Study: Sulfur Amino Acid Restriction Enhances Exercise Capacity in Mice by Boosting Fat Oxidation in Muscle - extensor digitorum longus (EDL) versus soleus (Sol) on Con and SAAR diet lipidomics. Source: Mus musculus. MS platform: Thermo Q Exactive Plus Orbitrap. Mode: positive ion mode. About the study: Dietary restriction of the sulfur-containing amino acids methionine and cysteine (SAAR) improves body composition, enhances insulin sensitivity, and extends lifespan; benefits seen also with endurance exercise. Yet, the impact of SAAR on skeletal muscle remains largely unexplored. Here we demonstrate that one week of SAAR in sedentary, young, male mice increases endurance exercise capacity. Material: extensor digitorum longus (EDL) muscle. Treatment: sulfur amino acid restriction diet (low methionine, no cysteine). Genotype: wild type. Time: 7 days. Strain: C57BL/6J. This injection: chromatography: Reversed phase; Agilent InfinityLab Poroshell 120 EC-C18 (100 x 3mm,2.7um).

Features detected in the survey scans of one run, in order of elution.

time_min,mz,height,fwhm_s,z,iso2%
10.88,406.279,4.8e4,81,-,-
10.88,504.317,4.6e4,90,-,-
10.88,504.353,4.4e4,44,-,-
10.88,472.326,4.3e4,20,-,-
10.88,520.348,4.0e4,16,-,-
10.88,423.177,4.0e4,107,-,-
10.88,476.285,3.9e4,30,-,-
10.88,416.300,3.9e4,24,-,-
10.88,594.378,3.9e4,14,-,-
10.88,323.146,3.8e4,46,-,-
10.88,827.697,3.7e4,7,-,-
10.88,446.274,3.6e4,37,-,-
10.88,329.157,3.4e4,17,-,-
10.88,538.145,3.3e4,8,-,-
10.91,401.341,1.5e5,10,-,-
10.91,402.336,9.6e4,11,-,-
10.91,271.242,6.8e4,10,-,-
10.91,301.211,6.4e4,8,-,-
10.91,446.290,6.2e4,70,-,-
10.91,400.269,5.9e4,70,-,-
10.91,444.295,5.6e4,168,-,-
10.91,490.337,5.5e4,81,-,-
10.91,295.115,5.2e4,33,-,-
10.91,444.331,4.8e4,43,-,-
10.91,318.263,4.5e4,51,-,-
10.91,483.408,4.5e4,40,-,-
10.91,506.347,4.5e4,29,-,-
10.91,548.337,4.4e4,37,-,-
10.91,283.115,3.9e4,13,-,-
10.91,689.019,3.7e4,24,-,-
10.91,420.259,3.5e4,29,-,-
10.91,309.130,3.1e4,11,-,-
10.91,550.359,2.9e4,8,-,-
10.91,702.028,2.9e4,20,-,-
10.93,315.231,4.9e4,7,-,-
10.93,813.709,4.5e4,26,-,-
10.93,589.948,4.3e4,70,-,-
10.93,516.353,4.2e4,62,-,-
10.93,390.248,3.7e4,36,-,-
10.93,376.232,3.4e4,49,-,-
10.93,708.028,3.4e4,16,-,-
10.93,438.227,3.2e4,20,-,-
10.93,700.558,3.1e4,10,-,-
10.95,344.116,2.1e5,11,-,-
10.95,346.113,8.0e4,8,-,-
10.95,432.332,7.8e4,11,-,-
10.95,462.306,6.3e4,59,-,-
10.95,448.290,6.2e4,188,-,-
10.95,460.327,5.2e4,151,-,-
10.95,779.726,4.7e4,31,-,-
10.95,267.120,4.5e4,63,-,-
10.95,374.253,4.1e4,63,-,-
10.95,602.354,3.9e4,73,-,-
10.95,304.261,3.2e4,14,-,-
10.98,363.156,1.5e5,178,-,-
10.98,371.101,6.1e4,10,-,-
10.98,478.178,5.5e4,7,-,-
10.98,551.240,5.2e4,94,-,-
10.98,595.941,4.4e4,30,-,-
10.98,535.883,4.2e4,60,-,-
10.98,339.141,4.2e4,27,-,-
10.98,386.232,3.5e4,24,-,-
10.98,340.259,3.4e4,17,-,-
10.98,458.290,3.2e4,13,-,-
11.00,838.559,1.8e5,16,-,-
11.00,533.884,8.7e4,40,-,-
11.00,414.430,6.6e4,13,-,-
11.00,594.944,3.5e4,11,-,-
11.00,439.382,3.2e4,10,-,-
11.00,388.378,3.1e4,17,-,-
11.02,538.882,3.6e4,31,-,-
11.05,265.180,3.8e4,21,-,-
11.05,267.195,3.8e4,26,-,-
11.05,703.507,2.8e4,16,-,-
11.07,557.209,1.9e5,10,-,-
11.07,839.562,8.3e4,16,-,-
11.07,716.628,4.4e4,10,-,-
11.07,414.321,3.5e4,20,-,-
11.10,817.643,5.1e4,37,-,-
11.10,357.146,4.4e4,83,-,-
11.10,822.561,4.4e4,16,-,-
11.10,312.326,4.2e4,6,-,-
11.10,635.456,3.2e4,9,-,-
11.12,820.548,3.9e4,6,-,-
11.12,593.442,3.9e4,16,-,-
11.12,360.207,3.7e4,49,-,-
11.12,757.655,3.0e4,9,-,-
11.14,766.531,4.6e4,69,-,-
11.14,280.263,4.0e4,30,-,-
11.14,450.306,3.6e4,20,-,-
11.14,293.175,3.1e4,6,-,-
11.14,402.248,3.0e4,27,-,-
11.14,518.259,2.5e4,11,-,-
11.17,354.336,1.4e5,11,-,-
11.17,386.380,7.5e4,11,-,-
11.17,414.284,3.8e4,71,-,-
11.17,607.959,3.3e4,13,-,-
11.19,358.308,2.3e5,10,1,-
11.19,319.299,1.9e5,10,-,-
11.19,353.341,5.2e4,37,-,-
11.19,701.021,4.5e4,7,-,-
11.19,483.408,4.4e4,19,-,-
11.19,295.190,4.3e4,21,-,-
11.19,656.530,3.4e4,19,-,-
11.19,744.582,2.7e4,13,-,-
11.22,538.145,8.0e4,9,-,-
11.22,412.188,4.0e4,69,-,-
11.22,594.944,3.0e4,9,-,-
11.22,846.764,2.8e4,6,-,-
11.24,411.431,6.1e4,7,-,-
11.24,334.186,4.6e4,73,-,-
11.24,532.348,4.4e4,66,-,-
11.24,689.982,4.0e4,74,-,-
11.24,576.374,3.0e4,11,-,-
11.24,504.353,3.0e4,9,-,-
11.26,435.419,4.0e4,6,-,-
11.26,434.311,3.9e4,29,-,-
11.29,437.446,7.3e4,14,-,-
11.29,430.352,4.5e4,11,-,-
11.29,360.238,3.2e4,9,-,-
11.29,710.025,3.2e4,29,-,-
11.29,558.421,3.2e4,23,-,-
11.29,404.243,3.2e4,16,-,-
11.29,708.028,3.1e4,9,-,-
11.31,858.310,1.4e5,10,1,-
11.31,832.295,1.3e5,9,1,-
11.31,804.263,1.0e5,9,-,-
11.31,841.258,5.1e4,7,-,-
11.31,628.499,4.8e4,34,-,-
11.31,842.260,4.4e4,6,-,-
11.31,817.258,4.4e4,7,-,-
11.31,688.521,3.0e4,9,-,-
11.33,805.263,8.7e4,7,1,-
11.33,355.069,3.7e4,9,-,-
11.36,454.461,1.0e5,11,-,-
11.36,324.326,9.7e4,10,-,-
11.36,447.430,6.8e4,7,-,-
11.36,433.415,6.6e4,7,-,-
11.36,295.227,4.7e4,134,-,-
11.36,700.557,3.3e4,17,-,-
11.38,437.435,2.1e5,11,1,-
11.38,510.524,4.9e4,7,-,-
11.38,760.584,4.4e4,20,-,-
11.38,593.442,3.5e4,7,-,-
11.41,298.310,6.8e4,10,-,-
11.41,566.346,4.2e4,19,-,-
11.41,346.222,3.4e4,21,-,-
11.41,534.327,3.3e4,17,-,-
11.41,507.477,3.1e4,6,-,-
11.41,542.426,2.7e4,9,-,-
11.43,807.572,7.1e4,110,-,-
11.43,665.571,5.8e4,10,-,-
11.43,420.246,5.7e4,124,-,-
11.43,547.403,5.3e4,23,-,-
11.43,371.162,4.8e4,46,-,-
11.43,265.179,4.4e4,11,-,-
11.43,688.161,4.1e4,6,-,-
11.43,571.461,3.9e4,99,-,-
11.43,441.271,3.7e4,33,-,-
11.43,438.227,3.4e4,26,-,-
11.45,758.569,8.1e4,48,-,-
11.45,558.327,5.5e4,116,-,-
11.45,298.346,5.2e4,175,-,-
11.45,454.373,4.6e4,20,-,-
11.45,267.120,4.2e4,16,-,-
11.45,524.452,3.9e4,34,-,-
11.45,504.368,3.6e4,11,-,-
11.45,594.582,3.5e4,11,-,-
11.48,261.148,2.9e5,10,-,-
11.48,449.337,2.6e5,11,1,-
11.48,480.368,2.4e5,13,1,-
11.48,391.037,2.1e5,6,1,-
11.48,495.269,1.9e5,11,1,-
11.48,522.379,1.8e5,11,1,-
11.48,550.410,1.3e5,13,1,-
11.48,473.337,1.2e5,10,1,-
11.48,629.561,5.7e4,10,-,-
11.48,721.585,4.4e4,24,-,-
11.48,359.315,3.7e4,32,-,-
11.50,536.394,1.8e5,11,1,-
11.50,520.436,1.6e5,13,1,-
11.50,422.326,1.6e5,10,-,-
11.50,518.383,1.2e5,11,1,-
11.50,506.384,1.0e5,13,-,-
11.50,819.516,9.6e4,7,-,-
11.50,564.426,7.3e4,11,-,-
11.50,532.399,6.2e4,7,-,-
11.50,408.310,5.9e4,9,-,-
11.50,578.441,5.0e4,6,-,-
11.50,340.259,4.8e4,29,-,-
11.50,571.429,4.4e4,24,-,-
11.50,269.247,3.6e4,54,-,-
11.50,416.300,3.3e4,14,-,-
11.53,391.529,1.6e5,14,-,-
11.53,386.381,4.4e4,17,-,-
11.53,692.015,3.9e4,46,-,-
11.53,444.331,3.8e4,10,-,-
11.53,445.223,3.7e4,36,-,-
11.53,252.167,3.6e4,9,-,-
11.53,497.424,3.4e4,16,-,-
